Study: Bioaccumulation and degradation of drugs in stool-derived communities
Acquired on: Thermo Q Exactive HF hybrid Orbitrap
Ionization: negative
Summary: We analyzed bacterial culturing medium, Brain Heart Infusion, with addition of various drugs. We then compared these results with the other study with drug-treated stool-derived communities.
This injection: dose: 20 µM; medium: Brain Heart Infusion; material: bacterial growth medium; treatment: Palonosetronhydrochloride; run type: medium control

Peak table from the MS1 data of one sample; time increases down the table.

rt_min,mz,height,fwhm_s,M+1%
2.02,625.303,4.4e5,3,43
2.02,352.163,2.2e5,2,-
2.02,248.023,2.2e5,6,-
2.02,586.419,1.4e5,3,-
2.02,356.183,1.4e5,9,-
2.03,340.224,1.3e6,9,18
2.03,68.995,8.5e5,20,-
2.03,372.157,3.7e5,4,22
2.03,299.034,3.3e5,3,-
2.03,397.209,2.6e5,12,32
2.03,306.167,2.4e5,3,-
2.03,311.159,1.8e5,3,-
2.03,402.225,1.5e5,3,-
2.03,78.781,1.3e5,6,-
2.03,357.165,1.5e6,3,13
2.03,214.083,1.4e6,3,-
2.03,279.148,4.2e5,3,-
2.03,60.793,4.1e5,3,-
2.03,60.792,3.5e5,3,-
2.03,244.169,3.2e5,3,-
2.03,343.096,3.2e5,3,-
2.03,458.263,2.8e5,2,-
2.03,377.229,2.3e5,3,-
2.03,690.385,2.2e5,3,-
2.03,157.014,2.2e5,7,-
2.03,406.235,2.1e5,3,25
2.03,195.114,2.0e5,3,-
2.03,199.181,1.9e5,3,-
2.03,78.780,1.6e5,6,-
2.03,281.145,1.5e5,2,-
2.03,150.055,1.4e5,2,-
2.04,316.167,6.8e5,3,19
2.05,346.141,4.4e5,3,20
2.05,582.316,4.2e5,2,24
2.05,112.963,2.6e5,11,-
2.05,399.262,2.3e5,3,-
2.05,354.141,2.0e5,4,-
2.05,289.104,1.6e5,3,-
2.05,443.204,1.5e5,2,-
2.06,283.120,1.5e6,2,17
2.06,887.469,8.4e5,3,49
2.06,376.225,7.6e5,3,-
2.06,247.039,4.2e5,3,-
2.06,329.126,4.1e5,2,19
2.06,450.236,1.6e5,4,-
2.06,116.071,7.0e5,2,-
2.06,235.120,6.2e5,2,-
2.06,390.168,2.6e5,3,-
2.06,496.315,1.9e5,2,-
2.07,230.103,1.5e6,3,10
2.07,144.909,7.8e5,2,-
2.07,192.077,6.6e5,3,-
2.07,266.115,5.1e5,3,-
2.07,216.930,4.0e5,4,-
2.07,344.097,2.7e5,3,-
2.07,212.093,2.4e5,3,-
2.07,143.901,1.6e5,2,-
2.07,413.277,1.3e5,9,-
2.08,226.862,1.2e6,2,-
2.08,231.932,9.1e5,22,-
2.08,240.099,5.2e5,3,-
2.08,306.157,4.6e5,2,-
2.08,523.124,3.0e5,2,-
2.08,246.848,2.5e5,2,-
2.08,80.964,2.5e5,3,-
2.08,352.163,2.2e5,2,-
2.08,225.865,2.1e5,2,-
2.08,268.032,1.9e5,5,-
2.08,324.791,1.3e5,2,-
2.08,267.092,8.0e5,2,12
2.08,211.082,3.0e5,4,-
2.08,575.204,2.7e5,4,31
2.08,421.137,2.7e5,2,-
2.08,490.187,1.5e5,3,-
2.08,434.159,1.5e5,5,-
2.08,313.098,1.4e5,2,-
2.09,373.069,1.4e6,3,12
2.09,467.080,8.2e5,2,20
2.09,634.326,6.7e5,4,41
2.09,165.076,6.2e5,3,-
2.09,322.072,6.1e5,4,13
2.09,412.209,5.2e5,3,19
2.09,295.053,3.6e5,4,-
2.09,143.045,3.1e5,3,-
2.09,358.083,1.9e5,2,-
2.09,332.114,1.7e5,2,-
2.09,125.024,1.6e5,6,-
2.09,439.140,1.5e5,4,-
2.09,297.049,1.5e5,4,-
2.10,519.159,1.3e6,3,23
2.10,173.056,1.2e6,3,8
2.10,316.167,1.1e6,2,19
2.10,113.035,6.7e5,4,-
2.10,61.987,4.7e5,2,-
2.10,442.217,3.3e5,3,27
2.10,537.239,3.2e5,2,22
2.10,763.372,2.6e5,2,-
2.10,391.149,2.5e5,2,-
2.10,487.187,2.1e5,3,-
2.10,588.309,1.8e5,2,-
2.10,215.086,1.7e5,6,-
2.11,509.237,4.7e5,2,20
2.11,404.114,2.5e5,3,-
2.11,145.991,2.3e5,4,-
2.11,364.201,2.3e5,4,-
2.11,539.268,2.0e5,3,-
2.11,685.361,1.8e5,2,-
2.11,191.002,1.6e5,2,-
2.11,359.108,1.4e5,4,-
2.11,228.099,1.5e6,3,14
2.11,493.188,4.1e5,2,27
2.11,527.157,2.5e5,2,-
2.11,375.121,2.1e5,3,-
2.11,125.035,1.9e5,3,-
2.11,498.258,1.6e5,3,-
2.12,405.225,1.6e6,3,19
2.12,441.236,1.0e6,3,19
2.12,245.114,9.5e5,5,-
2.12,234.101,6.6e5,2,-
2.12,261.055,6.5e5,3,-
2.12,671.307,3.1e5,3,49
2.12,303.050,2.6e5,2,-
2.12,264.076,2.1e5,2,-
2.12,225.052,1.8e5,5,-
2.12,429.218,1.7e5,5,-
2.12,501.186,1.6e5,2,-
2.12,477.213,1.4e5,3,-
2.13,625.336,1.5e6,3,33
2.13,246.098,2.9e5,10,-
2.13,100.003,2.7e5,4,-
2.13,281.126,2.5e5,2,-
2.13,392.220,1.9e5,3,-
2.13,454.232,1.4e5,3,-
2.13,443.179,1.3e5,3,-
2.14,116.071,7.4e5,19,-
2.14,358.181,3.7e5,7,18
2.14,348.193,2.1e5,3,-
2.14,385.246,2.1e5,2,-
2.14,361.137,1.6e5,3,-
2.14,440.201,1.5e5,4,-
2.14,587.331,1.5e5,3,42
2.14,314.184,1.3e6,3,13
2.14,139.984,1.0e6,3,-
2.14,342.167,9.8e5,3,16
2.14,322.131,3.4e5,2,26
2.14,124.040,2.2e5,33,-
2.14,302.162,1.8e5,2,-
2.14,362.209,1.5e5,2,-
2.14,368.136,1.3e5,2,-
2.15,295.112,8.2e5,3,14
2.15,219.008,4.4e5,3,-
2.15,526.234,3.7e5,3,-
2.15,317.136,1.9e5,3,-
2.15,195.114,1.7e5,2,-
2.15,678.385,1.3e5,3,-
2.16,378.143,5.9e5,3,19
2.16,302.151,5.9e5,2,-
2.16,264.088,4.1e5,4,17
2.16,536.263,2.6e5,2,-
2.16,309.121,2.3e5,4,-
2.16,333.029,2.2e5,2,-
2.16,344.146,9.3e5,2,-
2.16,233.168,6.7e5,2,12
2.16,296.100,6.4e5,2,-
2.16,424.184,5.0e5,2,-
2.16,61.987,4.6e5,2,-
2.16,367.163,3.3e5,2,-
2.16,477.272,3.3e5,2,-
2.16,153.066,3.2e5,3,-
2.16,439.209,2.8e5,2,-
2.16,235.111,2.6e5,2,-
2.16,415.221,1.9e5,4,-
2.16,280.083,1.8e5,3,-
2.16,183.092,1.7e5,2,-
2.17,437.277,1.0e6,6,26
2.17,428.202,3.5e5,2,-
2.17,383.194,2.8e5,5,-
2.17,522.330,2.5e5,4,27
2.17,579.352,2.1e5,2,-
2.17,470.215,1.9e5,2,-
2.17,535.278,1.5e5,2,-
2.18,360.195,5.1e5,3,22
2.18,396.172,3.8e5,3,-
2.18,219.089,3.0e5,2,-
2.18,343.149,2.4e5,2,-
2.18,255.066,1.7e5,2,-
2.18,655.384,1.4e5,3,-
2.19,207.836,1.6e6,3,-
2.19,209.833,5.6e5,2,-
2.19,256.822,3.6e5,3,-
2.19,205.073,2.7e5,2,-
2.19,133.015,2.5e5,2,-
2.20,412.173,5.5e5,3,-
2.20,486.203,4.5e5,2,-
2.20,302.162,4.0e5,2,-
2.20,203.067,3.5e5,6,-
2.20,353.147,3.3e5,2,-
2.20,239.044,3.2e5,3,-
2.20,197.066,3.0e5,4,-
2.20,257.151,2.7e5,3,-
2.20,397.246,2.7e5,6,-
2.20,219.845,2.4e5,2,-
2.20,295.053,2.4e5,2,-
2.20,262.072,2.2e5,2,-
2.20,284.114,1.9e5,3,-
2.20,281.091,1.6e5,2,-
2.20,285.001,1.5e5,6,-
2.20,388.209,1.5e5,3,-
2.20,475.254,1.4e5,1,-
2.20,163.897,1.4e5,4,-
2.20,163.846,1.4e5,2,-
2.21,259.049,1.5e6,2,-
2.21,201.802,1.4e6,4,-
2.21,188.015,1.2e6,2,-
2.21,227.050,9.7e5,3,-
2.21,230.115,8.8e5,3,-
2.21,324.157,8.2e5,3,-
2.21,266.091,7.9e5,2,-
2.21,197.012,7.9e5,5,-
2.21,193.815,7.6e5,3,-
2.21,545.283,7.4e5,3,25
2.21,92.927,6.2e5,5,-
2.21,228.088,6.0e5,3,-
2.21,360.134,5.9e5,3,-
2.21,338.139,5.5e5,2,-
2.21,98.798,5.3e5,2,-
2.21,344.219,5.2e5,4,-
2.21,230.067,4.5e5,3,-
2.21,98.800,4.3e5,2,-
2.21,426.236,4.1e5,2,-
2.21,214.072,3.8e5,6,-
2.21,254.016,3.8e5,2,-
2.21,315.156,3.7e5,2,-
2.21,192.033,3.7e5,3,-
2.21,330.167,3.6e5,4,-
2.21,292.096,3.5e5,2,-
2.21,221.024,3.4e5,4,-
2.21,473.254,3.2e5,3,-
2.21,151.061,3.1e5,3,-
2.21,413.205,3.1e5,4,-
2.21,382.193,3.1e5,2,-
2.21,376.113,3.0e5,2,-
2.21,201.088,3.0e5,3,-
2.21,172.842,3.0e5,3,-
2.21,250.039,3.0e5,2,-
2.21,221.903,2.9e5,3,-
2.21,301.070,2.8e5,3,-
2.21,188.092,2.6e5,2,-
2.21,125.872,2.6e5,3,-
2.21,333.131,2.6e5,3,-
2.21,174.839,2.5e5,3,-
2.21,451.140,2.5e5,2,-
2.21,386.194,2.5e5,3,-
2.21,268.088,2.4e5,3,-
2.21,401.204,2.2e5,3,-
2.21,197.057,2.1e5,3,-
2.21,308.102,2.0e5,3,-
2.21,232.119,2.0e5,4,-
2.21,498.257,2.0e5,3,-
2.21,399.262,1.9e5,5,-
2.21,271.094,1.8e5,2,-
2.21,476.261,1.8e5,3,-
2.21,407.207,1.7e5,3,-
2.21,213.088,1.6e5,5,-
2.21,353.112,1.5e5,5,-
2.21,66.283,1.3e5,3,-
2.21,111.008,1.3e5,3,-
2.21,161.842,1.6e6,5,-
2.21,350.185,1.5e6,4,-
2.21,392.106,1.4e6,3,16
2.21,256.119,1.3e6,2,16
2.21,302.151,1.2e6,2,28
2.21,427.220,1.2e6,2,27
2.21,687.421,1.0e6,3,29
2.21,592.292,9.6e5,2,-
2.21,463.197,9.1e5,2,-
2.21,380.196,7.7e5,2,-
2.21,127.025,7.6e5,2,-
2.21,166.017,6.2e5,2,-
2.21,338.128,6.0e5,2,-
2.21,234.044,5.1e5,2,-
2.21,407.113,5.1e5,1,-
2.21,116.017,4.8e5,2,-
2.21,183.015,4.6e5,3,-
2.21,272.125,4.4e5,3,-
2.21,159.845,4.3e5,4,-
2.21,602.332,4.2e5,3,-
2.21,94.924,4.1e5,5,-
2.21,302.066,4.0e5,2,-
2.21,215.140,3.9e5,2,-
2.21,469.231,3.8e5,3,-
2.21,594.290,3.6e5,2,-
2.21,320.125,3.4e5,3,-
2.21,289.141,3.4e5,2,-
2.21,168.832,3.3e5,1,-
2.21,384.170,3.1e5,2,-
2.21,505.195,3.0e5,5,-
2.21,372.157,2.8e5,2,-
2.21,293.091,2.8e5,3,-
2.21,164.797,2.7e5,3,-
2.21,301.141,2.7e5,3,-
2.21,465.194,2.5e5,2,-
2.21,285.076,2.5e5,3,-
2.21,322.111,2.4e5,2,-
2.21,185.031,2.1e5,2,-
2.21,256.131,2.0e5,2,-
2.21,241.083,2.0e5,6,-
2.21,83.529,2.0e5,3,-
2.21,212.033,2.0e5,2,-
2.21,456.247,1.9e5,2,-
2.21,256.059,1.8e5,5,-
2.21,66.284,1.8e5,3,-
2.21,233.060,1.7e5,4,-
2.21,718.368,1.7e5,2,-
2.21,331.151,1.4e5,3,-
2.21,371.230,1.4e5,4,-
2.21,284.162,1.4e5,2,-
2.21,137.071,1.3e5,3,-
2.22,208.934,1.4e6,4,-
2.22,96.969,1.4e6,2,-
2.22,564.260,1.4e6,3,26
2.22,177.040,1.0e6,5,-
2.22,210.931,7.8e5,2,-
2.22,338.167,5.4e5,5,-
2.22,255.035,4.6e5,1,-
2.22,482.299,4.5e5,2,-
2.22,227.033,4.3e5,3,-
2.22,230.153,4.0e5,4,-
2.22,185.165,3.7e5,4,-
2.22,651.326,3.6e5,3,-
2.22,236.929,3.3e5,3,-
2.22,174.946,3.1e5,3,-
2.22,157.862,2.7e5,4,-
2.22,254.151,2.3e5,3,-
2.22,348.193,2.2e5,3,-
2.22,154.868,2.1e5,4,-
2.22,83.530,1.7e5,3,-
2.22,581.226,1.7e5,3,-
2.22,266.129,1.5e5,3,-
2.22,333.167,1.4e5,6,-
2.23,155.865,1.0e6,5,-
2.23,453.195,8.4e5,3,-
2.23,417.218,6.7e5,3,-
2.23,557.332,5.6e5,2,-
2.23,372.144,5.0e5,2,-
2.23,328.113,3.6e5,2,-
2.23,274.141,3.5e5,3,-
2.23,269.037,3.0e5,3,-
2.23,285.146,2.1e5,3,-
2.23,320.135,2.0e5,3,-
2.23,219.008,1.9e5,2,-
2.23,144.923,1.3e5,5,-
2.23,70.945,9.5e5,3,-
2.23,136.891,8.6e5,3,-
2.23,72.942,7.1e5,2,-
2.23,290.139,6.6e5,2,-
2.23,327.135,4.8e5,3,-
2.23,142.972,4.4e5,3,-
2.23,87.972,4.1e5,3,-
2.23,326.115,4.0e5,3,-
2.23,89.969,3.6e5,2,-
2.23,193.979,3.1e5,3,-
2.23,292.136,2.6e5,2,-
2.23,264.099,2.4e5,3,-
2.23,270.146,2.0e5,3,-
2.23,144.969,1.9e5,3,-
2.24,368.102,6.9e5,3,-
2.24,140.975,4.3e5,3,-
2.24,195.976,3.9e5,2,-
2.24,172.957,2.3e5,3,-
2.24,197.973,2.1e5,2,-
2.24,363.111,1.9e5,2,-
2.24,139.998,1.9e5,4,-
2.24,146.045,1.7e5,8,-
2.24,315.075,1.7e5,3,-
2.25,82.971,1.2e6,3,-
2.25,329.128,1.1e6,3,17
2.25,251.059,5.7e5,2,-
2.25,332.126,5.6e5,3,-
2.25,215.082,4.5e5,2,-
2.25,279.099,3.8e5,3,-
2.25,370.099,1.8e5,2,-
2.25,198.954,1.5e5,2,-
2.25,156.847,1.4e5,2,-
2.25,479.265,1.3e5,3,-
2.26,96.969,1.4e6,3,-
2.26,200.067,1.0e6,3,-
2.26,89.024,1.0e6,2,-
2.26,328.094,8.7e5,2,-
2.26,238.041,8.1e5,2,-
2.26,373.177,5.2e5,2,-
2.26,290.105,3.5e5,2,-
2.26,319.094,3.2e5,4,-
2.26,154.849,2.0e5,2,-
2.26,229.083,1.8e5,3,-
2.26,162.876,8.7e5,4,-
2.26,221.024,8.6e5,2,-
2.26,488.262,7.8e5,2,-
2.26,429.182,6.3e5,4,-
2.26,231.098,6.2e5,3,-
